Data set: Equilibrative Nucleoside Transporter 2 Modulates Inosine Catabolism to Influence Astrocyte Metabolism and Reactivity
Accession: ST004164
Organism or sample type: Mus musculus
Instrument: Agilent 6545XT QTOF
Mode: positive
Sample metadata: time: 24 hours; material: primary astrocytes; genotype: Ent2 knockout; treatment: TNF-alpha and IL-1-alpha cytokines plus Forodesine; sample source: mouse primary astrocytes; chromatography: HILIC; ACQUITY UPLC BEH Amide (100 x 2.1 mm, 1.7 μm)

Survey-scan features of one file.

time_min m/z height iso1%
1.21 490.919 3.3e2 -
1.22 102.128 8.3e2 -
1.22 139.972 8.0e2 -
1.22 155.107 5.4e2 -
1.22 211.133 3.8e2 -
1.22 57.034 3.4e2 -
1.22 396.864 2.8e2 -
1.22 105.070 2.5e2 -
1.22 71.086 2.5e2 -
1.23 74.096 1.4e3 -
1.23 101.060 9.4e2 -
1.23 114.092 8.3e2 -
1.23 88.112 6.6e2 -
1.23 135.104 5.9e2 -
1.23 153.091 5.9e2 -
1.23 55.054 5.7e2 -
1.23 100.044 4.2e2 -
1.23 245.100 3.9e2 -
1.23 87.025 3.7e2 -
1.23 141.109 3.4e2 -
1.23 103.075 3.0e2 -
1.23 724.883 2.6e2 -
1.24 81.070 1.5e3 -
1.24 201.102 1.1e3 -
1.24 101.040 9.5e2 -
1.24 277.181 6.6e2 -
1.24 157.943 6.2e2 -
1.24 55.990 5.5e2 -
1.24 111.044 5.2e2 -
1.24 373.937 4.5e2 -
1.24 219.140 4.4e2 -
1.24 103.055 4.2e2 -
1.24 316.177 4.0e2 -
1.24 240.196 4.0e2 -
1.24 251.125 3.1e2 -
1.24 251.162 2.3e2 -
1.25 215.126 1.2e3 -
1.25 178.158 1.0e3 -
1.25 139.075 9.2e2 -
1.25 176.875 9.0e2 -
1.25 151.130 8.5e2 -
1.25 175.152 8.3e2 -
1.25 176.143 7.9e2 -
1.25 181.123 6.4e2 -
1.25 227.159 4.3e2 -
1.25 118.978 4.3e2 -
1.25 238.180 4.2e2 -
1.25 178.873 4.2e2 -
1.25 389.911 3.9e2 -
1.25 267.180 3.1e2 -
1.26 152.107 1.4e3 -
1.26 120.081 1.3e3 -
1.26 111.080 1.1e3 -
1.26 134.096 1.0e3 -
1.26 169.085 7.7e2 -
1.26 235.018 7.7e2 -
1.26 159.059 6.6e2 -
1.26 182.153 6.0e2 -
1.26 168.138 4.7e2 -
1.26 208.169 4.2e2 -
1.26 391.283 4.2e2 -
1.26 165.091 3.9e2 -
1.26 374.944 3.2e2 -
1.26 90.091 3.2e2 -
1.26 223.169 2.6e2 -
1.26 297.242 2.6e2 -
1.26 83.050 1.2e3 -
1.26 99.044 1.1e3 -
1.26 154.123 9.9e2 -
1.26 113.060 9.8e2 -
1.26 372.140 8.2e2 -
1.26 226.157 6.6e2 -
1.26 164.107 5.5e2 -
1.26 180.138 5.5e2 -
1.26 161.106 5.2e2 -
1.26 118.013 4.8e2 -
1.26 191.154 4.6e2 -
1.26 224.200 4.4e2 -
1.26 172.111 4.4e2 -
1.26 131.070 4.0e2 -
1.26 204.139 3.9e2 -
1.26 239.127 3.9e2 -
1.26 149.096 3.6e2 -
1.26 313.162 3.5e2 -
1.26 144.081 3.5e2 -
1.26 227.127 3.2e2 -
1.26 185.117 2.8e2 -
1.26 198.184 2.8e2 -
1.26 139.051 2.6e2 -
1.27 77.038 1.4e3 -
1.27 237.195 1.4e3 -
1.27 106.065 1.3e3 -
1.27 95.086 1.2e3 -
1.27 79.054 1.1e3 -
1.27 172.096 9.3e2 -
1.27 288.289 9.1e2 -
1.27 178.122 7.6e2 -
1.27 109.064 7.3e2 -
1.27 124.110 6.4e2 -
1.27 102.037 6.2e2 -
1.27 84.003 5.0e2 -
1.27 147.092 4.5e2 -
1.27 213.144 4.0e2 -
1.27 205.134 4.0e2 -
1.27 141.065 3.4e2 -
1.27 100.952 3.0e2 -
1.28 198.148 1.3e3 -
1.28 167.107 1.1e3 -
1.28 109.101 1.0e3 -
1.28 110.060 9.6e2 -
1.28 128.107 9.2e2 -
1.28 198.125 9.2e2 -
1.28 170.117 8.3e2 -
1.28 90.037 8.2e2 -
1.28 107.085 6.1e2 -
1.28 141.091 6.0e2 -
1.28 94.065 5.2e2 -
1.28 180.102 4.3e2 -
1.28 132.060 4.1e2 -
1.28 329.157 4.1e2 -
1.29 95.060 1.4e3 -
1.29 244.165 1.2e3 -
1.29 131.082 8.1e2 -
1.29 112.076 6.8e2 -
1.29 197.075 6.2e2 -
1.29 109.076 6.2e2 -
1.29 96.080 5.8e2 -
1.29 135.081 5.6e2 -
1.29 291.145 4.5e2 -
1.30 312.046 1.5e3 -
1.30 370.013 1.5e3 -
1.30 309.155 1.5e3 -
1.30 465.285 1.5e3 -
1.30 399.246 1.4e3 -
1.30 153.138 1.4e3 -
1.30 445.287 1.4e3 -
1.30 390.732 1.3e3 -
1.30 509.312 1.2e3 -
1.30 159.082 1.2e3 -
1.30 401.262 1.1e3 -
1.30 130.122 1.0e3 -
1.30 147.988 1.0e3 -
1.30 467.300 1.0e3 -
1.30 461.133 1.0e3 -
1.30 100.112 9.6e2 -
1.30 93.011 9.5e2 -
1.30 379.248 9.5e2 -
1.30 285.227 9.2e2 -
1.30 374.220 9.2e2 -
1.30 87.044 9.0e2 -
1.30 336.974 8.9e2 -
1.30 96.045 8.2e2 -
1.30 310.221 7.4e2 -
1.30 169.133 7.2e2 -
1.30 56.049 7.1e2 -
1.30 281.161 7.1e2 -
1.30 129.102 6.8e2 -
1.30 78.034 6.6e2 -
1.30 289.013 5.7e2 -
1.30 249.135 5.6e2 -
1.30 70.065 4.0e2 -
1.31 114.056 1.1e3 -
1.31 171.149 1.1e3 -
1.31 524.273 9.8e2 -
1.31 59.990 9.5e2 -
1.31 377.232 7.1e2 -
1.31 127.086 6.6e2 -
1.31 226.929 5.5e2 -
1.31 92.027 5.4e2 -
1.31 222.196 5.3e2 -
1.31 76.009 1.3e3 -
1.31 453.342 1.0e3 -
1.31 163.042 8.1e2 -
1.31 504.318 4.8e2 -
1.32 636.396 1.2e3 62
1.32 614.384 9.2e2 63
1.32 592.370 8.7e2 -
1.32 680.423 7.4e2 57
1.32 658.408 7.3e2 84
1.32 182.190 6.9e2 -
1.32 570.357 6.9e2 -
1.32 548.345 6.8e2 -
1.32 526.332 6.1e2 -
1.32 184.006 5.6e2 -
1.32 79.021 5.2e2 -
1.33 200.094 8.4e2 -
1.33 199.054 6.1e2 -
1.34 299.985 8.5e2 -
1.34 272.975 6.4e2 -
1.34 285.097 5.5e2 -
1.34 267.146 4.9e2 -
1.35 103.955 1.3e3 -
1.35 282.191 1.1e3 -
1.35 138.938 9.8e2 -
1.35 140.937 5.4e2 -
1.35 105.954 5.2e2 -
1.35 141.091 4.0e2 -
1.36 132.065 1.3e3 -
1.36 253.201 9.9e2 -
1.36 146.081 6.8e2 -
